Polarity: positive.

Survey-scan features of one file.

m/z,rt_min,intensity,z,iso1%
547.496,17.52,4.3e1,-,-
217.106,17.52,3.1e1,-,-
740.696,17.52,2.6e1,-,-
451.400,17.52,1.2e1,-,-
512.413,17.53,2.0e1,-,-
422.377,17.53,1.3e1,-,-
642.609,17.54,6.0e1,-,-
577.560,17.54,5.9e1,-,-
684.645,17.54,5.4e1,-,-
525.527,17.54,3.9e1,-,-
482.462,17.54,2.8e1,-,-
766.737,17.54,2.1e1,-,-
555.466,17.54,2.0e1,-,-
449.396,17.54,1.3e1,-,-
365.903,17.54,1.2e1,-,-
331.228,17.54,1.1e1,-,-
565.555,17.55,6.4e1,-,-
588.547,17.55,6.3e1,-,-
659.635,17.55,5.7e1,-,-
656.620,17.55,5.5e1,-,-
670.624,17.55,5.2e1,-,-
587.542,17.55,5.0e1,-,-
586.526,17.55,3.9e1,-,-
584.610,17.55,3.2e1,-,-
313.241,17.55,2.7e1,-,-
371.281,17.55,2.3e1,-,-
625.537,17.55,1.9e1,-,-
572.526,17.56,5.1e1,-,-
541.560,17.56,2.7e1,-,-
513.422,17.56,2.5e1,-,-
484.492,17.56,1.8e1,-,-
716.699,17.56,6.0e1,-,-
574.547,17.56,5.7e1,-,-
524.530,17.56,5.6e1,-,-
560.534,17.56,5.4e1,-,-
614.581,17.56,5.1e1,-,-
572.518,17.56,5.0e1,-,-
522.507,17.56,5.0e1,-,-
406.344,17.56,3.0e1,-,-
641.593,17.57,5.4e1,-,-
